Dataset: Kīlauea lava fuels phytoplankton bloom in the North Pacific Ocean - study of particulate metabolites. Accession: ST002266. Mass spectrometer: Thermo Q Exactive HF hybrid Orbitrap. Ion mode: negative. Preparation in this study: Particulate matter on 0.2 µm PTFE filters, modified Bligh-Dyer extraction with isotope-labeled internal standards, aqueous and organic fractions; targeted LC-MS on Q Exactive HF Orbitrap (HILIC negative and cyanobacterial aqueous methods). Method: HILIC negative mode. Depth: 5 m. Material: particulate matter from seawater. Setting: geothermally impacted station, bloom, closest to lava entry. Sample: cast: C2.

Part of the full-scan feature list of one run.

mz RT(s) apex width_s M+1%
428.838 137 8.7e4 13 -
125.060 137 8.1e4 15 -
124.990 137 7.2e4 14 -
143.071 138 1.4e5 5 -
115.039 138 9.7e4 7 -
100.960 138 6.9e4 4 -
309.102 139 3.8e5 6 -
257.176 139 2.3e5 5 -
161.893 139 7.7e4 14 -
74.993 139 3.0e5 12 -
139.006 139 8.4e4 5 -
236.871 140 2.6e5 19 -
60.967 140 1.6e5 26 -
226.109 140 1.1e5 16 -
211.282 140 8.8e4 12 -
89.023 140 8.8e4 35 -
148.112 140 7.1e4 16 -
156.894 141 1.3e5 15 -
192.911 141 9.1e4 10 -
242.873 142 2.9e5 19 -
90.970 142 2.8e5 34 -
159.893 142 1.2e5 26 -
98.948 143 1.4e5 5 -
174.954 143 6.6e4 6 -
235.954 144 1.4e5 15 -
82.953 144 8.9e4 27 -
214.080 145 3.2e5 127 -
209.045 145 2.9e5 10 -
239.871 145 2.8e5 15 -
169.008 145 1.8e5 24 -
318.849 145 1.1e5 8 -
134.960 145 8.7e4 44 -
212.872 145 5.8e4 12 -
106.040 146 3.4e5 18 -
61.028 146 1.6e5 9 -
156.943 148 7.2e4 20 -
211.282 148 7.2e4 14 -
117.091 148 6.7e4 14 -
61.010 149 1.8e5 7 -
89.023 149 7.1e4 5 -
156.066 150 7.4e4 15 -
239.113 150 5.3e4 7 -
194.940 151 8.8e4 42 -
268.072 152 1.3e5 29 -
208.934 152 1.2e5 39 -
102.055 152 1.2e5 180 -
98.024 152 9.3e4 20 -
227.767 153 1.4e5 24 -
117.055 154 5.6e4 5 -
74.993 155 2.7e5 9 -
60.974 155 1.4e5 17 -
199.170 155 7.9e4 18 -
447.297 156 2.0e5 26 -
565.360 156 1.7e5 20 -
60.979 156 1.5e5 18 -
96.984 156 8.4e4 28 -
115.039 156 8.4e4 12 -
60.947 156 1.7e5 28 -
112.998 156 8.7e4 35 -
232.925 157 1.4e5 44 -
61.036 157 1.2e5 8 -
74.993 158 2.4e5 10 -
256.086 158 1.3e5 44 -
60.974 158 1.1e5 10 -
89.023 158 9.6e4 32 -
61.027 159 2.2e5 26 -
311.169 159 1.1e5 19 -
192.911 159 6.8e4 9 -
212.937 159 4.9e4 7 -
118.926 161 7.7e4 20 -
61.010 162 9.4e4 7 -
156.963 164 5.3e4 6 -
473.283 165 9.1e4 24 -
238.109 165 8.5e4 28 -
199.170 165 7.9e4 4 -
211.282 165 6.4e4 7 -
60.967 166 2.4e5 11 -
88.003 166 1.2e5 34 -
64.000 166 9.4e4 10 -
155.946 166 8.0e4 18 -
60.870 167 3.7e5 15 -
366.036 167 7.8e4 34 -
355.098 168 8.0e4 11 -
95.024 168 8.0e4 10 -
74.993 169 2.2e5 37 -
311.169 169 7.1e4 13 -
156.943 169 7.8e4 12 -
174.954 169 6.4e4 15 -
60.957 170 2.2e5 83 -
61.036 170 1.3e5 15 -
156.996 170 1.1e5 20 -
86.024 171 8.3e4 8 -
96.984 172 8.8e4 10 -
148.112 172 7.2e4 9 -
171.102 172 6.1e4 8 -
227.766 173 1.5e5 10 -
280.265 173 1.3e5 19 -
243.160 173 9.7e4 17 -
312.171 173 9.5e4 13 -
154.998 175 1.1e5 5 -
325.185 175 6.8e4 7 -
61.004 176 1.4e5 17 -
60.979 176 1.1e5 34 -
250.145 176 7.2e4 10 -
348.870 177 3.5e5 11 -
101.060 177 2.9e5 30 -
562.875 177 2.5e5 10 -
328.906 177 1.0e5 9 -
651.808 178 1.6e5 6 -
60.974 178 1.1e5 15 -
199.170 179 9.1e4 9 -
125.035 180 1.6e5 31 -
265.148 180 1.1e5 32 -
740.741 180 9.6e4 29 -
435.805 181 3.9e5 40 -
60.974 181 1.4e5 13 -
235.954 181 1.1e5 13 -
508.770 181 2.4e5 30 -
439.801 181 1.9e5 16 -
336.080 182 1.1e5 7 -
98.024 182 8.6e4 7 -
526.736 183 2.7e5 32 -
473.283 183 1.2e5 16 -
155.946 183 6.7e4 13 -
98.955 184 1.6e5 9 -
82.953 184 8.4e4 26 -
171.102 184 7.9e4 11 -
132.928 185 1.9e5 17 -
126.986 185 1.4e5 12 -
208.869 185 8.8e4 12 -
315.808 185 8.3e4 8 -
186.113 186 1.7e5 21 -
136.862 186 1.5e5 15 -
61.027 186 1.3e5 11 -
695.636 187 1.8e5 18 -
506.772 187 1.8e5 28 -
697.635 187 1.5e5 14 -
207.830 187 1.4e5 20 -
199.170 187 7.8e4 5 -
221.801 188 2.5e5 17 -
524.738 188 1.7e5 33 -
61.009 188 1.4e5 67 -
378.729 188 1.1e5 7 -
268.071 188 1.0e5 21 -
91.938 188 9.3e4 22 -
258.783 188 9.0e4 6 -
203.834 189 2.8e5 24 -
115.932 189 2.6e5 14 -
608.701 189 2.3e5 24 -
472.632 189 2.0e5 14 -
401.664 189 1.4e5 13 -
298.761 189 1.3e5 21 -
476.662 190 3.8e5 10 -
376.731 190 3.6e5 10 -
132.867 190 3.6e5 24 -
481.632 190 3.3e5 13 -
134.864 190 2.4e5 24 -
604.705 190 2.1e5 20 -
654.529 190 1.5e5 9 -
617.667 190 1.0e5 22 -
311.169 190 8.8e4 10 -
208.934 190 7.5e4 17 -
483.630 191 3.8e5 11 -
561.599 191 3.8e5 9 -
396.695 191 3.7e5 13 -
130.930 191 3.7e5 24 -
127.896 191 2.5e5 30 -
381.700 191 2.4e5 11 -
565.595 191 2.4e5 7 -
463.666 191 2.3e5 10 -
485.628 191 2.3e5 7 -
387.695 191 2.2e5 8 -
225.796 191 2.1e5 16 -
89.940 191 1.9e5 14 -
204.866 191 1.8e5 14 -
310.734 191 1.5e5 15 -
314.729 191 1.5e5 10 -
479.634 191 1.5e5 12 -
652.530 191 1.3e5 11 -
117.930 191 1.1e5 11 -
227.765 191 1.1e5 11 -
96.984 191 8.0e4 11 -
296.763 192 3.8e5 19 -
287.798 192 3.8e5 17 -
107.933 192 3.3e5 30 -
205.832 192 3.2e5 19 -
223.798 192 2.9e5 25 -
312.732 192 2.2e5 17 -
198.865 192 1.9e5 29 -
650.531 192 1.4e5 6 -
461.668 192 1.4e5 7 -
574.561 192 1.0e5 7 -
221.862 192 9.8e4 4 -
169.849 192 8.1e4 13 -
127.003 192 7.1e4 8 -
474.630 192 2.4e5 12 -
372.735 192 2.3e5 17 -
528.734 192 2.2e5 28 -
206.864 192 1.7e5 10 -
186.038 192 1.6e5 22 -
